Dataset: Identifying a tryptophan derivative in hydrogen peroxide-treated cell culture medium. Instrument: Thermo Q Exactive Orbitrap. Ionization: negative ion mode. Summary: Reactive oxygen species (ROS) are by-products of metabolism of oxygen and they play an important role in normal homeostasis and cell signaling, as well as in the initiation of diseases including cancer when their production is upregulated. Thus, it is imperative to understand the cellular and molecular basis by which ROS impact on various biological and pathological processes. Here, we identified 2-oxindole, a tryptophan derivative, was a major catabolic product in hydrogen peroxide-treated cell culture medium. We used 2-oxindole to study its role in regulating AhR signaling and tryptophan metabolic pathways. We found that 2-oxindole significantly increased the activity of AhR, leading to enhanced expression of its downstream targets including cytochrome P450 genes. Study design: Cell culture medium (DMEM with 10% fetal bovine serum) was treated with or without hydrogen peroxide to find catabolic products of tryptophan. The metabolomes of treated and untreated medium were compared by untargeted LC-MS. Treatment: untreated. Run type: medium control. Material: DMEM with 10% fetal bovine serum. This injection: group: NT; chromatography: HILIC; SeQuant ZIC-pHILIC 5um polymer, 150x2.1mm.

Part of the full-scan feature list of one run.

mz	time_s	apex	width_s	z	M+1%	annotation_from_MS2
326.1224	666	3.6e5	11	1	11
329.0556	666	3.2e5	15	1	10
125.8992	666	2.5e5	53	1	9
328.0585	666	2.5e5	16	1	9
307.0739	668	2.7e7	14	1	10
306.0766	668	1.9e7	14	-	-
308.0713	668	3.7e6	14	1	4
262.0698	668	4.7e5	11	1	11
311.0932	668	3.8e5	15	1	6
273.0859	668	3.1e5	14	1	11
614.1585	668	2.5e5	12	-	-
272.0889	668	2.3e5	14	1	7
153.0322	669	7.6e5	14	2	9
152.5337	669	5.5e5	13	2	12
261.0728	669	4.0e5	11	1	10
146.0896	671	4.2e5	13	1	5
146.0251	671	3.3e5	10	-	-
146.0578	673	4.2e7	13	1	5
128.0472	673	1.6e6	13	1	5
432.0884	673	1.6e6	11	1	6
150.0776	673	1.6e6	11	-	-
431.0915	673	1.2e6	11	-	-
145.0609	673	1.1e6	13	-	-
168.0400	673	5.8e5	13	1	4
147.0548	673	3.0e5	11	1	7
124.0311	673	2.2e5	5	-	-
146.0899	674	3.9e5	11	1	5
146.0266	674	2.8e5	7	-	-
265.0830	674	2.5e5	11	-	-
271.0737	674	2.2e5	10	-	-
124.0063	676	2.8e7	11	1	0
125.0096	676	5.6e5	10	-	-
249.0218	676	5.1e5	10	1	4
286.0603	680	7.0e5	13	1	8
329.1249	680	2.8e5	11	1	11
110.9842	682	4.2e5	13	-	-
168.0270	682	3.2e5	13	1	6
147.0418	683	6.0e7	15	1	5
146.0449	683	4.6e7	15	1	4
129.0312	683	3.6e6	15	1	4
103.0519	683	3.4e6	15	1	3
152.0586	683	3.2e6	15	-	-
128.0342	683	2.9e6	15	1	4
151.0616	683	1.5e6	13	-	-
169.0240	683	4.7e5	13	1	7
149.0548	683	3.8e5	13	1	16
102.0549	685	2.7e6	15	1	4
106.0399	685	2.7e6	10	1	4
330.1091	685	2.3e6	12	1	10
329.1120	685	1.7e6	12	1	10
107.0352	685	1.0e6	6	1	4
147.0745	685	6.0e5	10	1	6
109.0396	685	3.0e5	11	1	6
146.0767	687	4.7e5	9	-	-
96.9684	689	1.7e7	17	-	-
78.9579	689	3.2e6	16	-	-
122.9842	689	1.9e6	16	1	2
147.0087	689	3.8e5	9	-	-
147.0732	689	3.4e5	13	1	11
146.0120	689	2.9e5	9	1	7
244.0589	690	2.6e7	16	1	0
182.0580	690	1.3e7	16	1	0
95.9607	690	1.8e6	16	-	-
245.0622	690	1.6e6	16	1	20
152.0108	690	1.5e6	17	1	4
427.1254	690	1.4e6	11	1	10
280.0356	690	1.2e6	11	1	6
183.0613	690	6.1e5	16	1	14
168.0422	690	5.7e5	16	-	-
365.1250	690	4.3e5	11	1	11
167.0344	690	4.0e5	14	-	-
548.1920	690	3.4e5	11	1	15
175.0370	692	1.9e6	11	1	5
174.0400	692	1.6e6	11	1	6
106.0399	698	3.6e6	8	1	5
107.0352	698	1.2e6	8	1	3
145.0510	698	2.9e5	5	-	-
132.0556	698	2.7e5	8	1	8
89.0233	702	9.8e5	5	-	-
136.0426	702	5.4e5	14	-	-
133.0261	703	1.8e7	15	1	4	C3H5N2O4-
132.0291	703	1.4e7	15	1	5
137.0395	703	7.8e6	15	-	-
89.0363	703	1.1e6	15	1	2
88.0393	703	9.1e5	15	1	3
92.0464	703	4.4e5	15	-	-
115.0026	703	3.6e5	14	1	4
171.0055	708	4.3e6	14	1	3
214.0480	708	4.0e6	13	1	4
74.0236	708	1.9e6	14	1	2
75.0206	708	3.5e5	12	-	-
116.0455	710	4.1e5	11	-	-
104.0342	712	6.9e6	11	1	3
105.0312	713	2.4e6	11	1	3
108.0413	713	8.5e5	9	-	-
278.0005	714	4.9e5	11	-	-
273.0381	716	1.7e6	9	1	6
324.0258	716	4.1e5	11	1	8
323.0287	716	3.6e5	11	1	8
210.0279	718	1.9e6	12	1	4
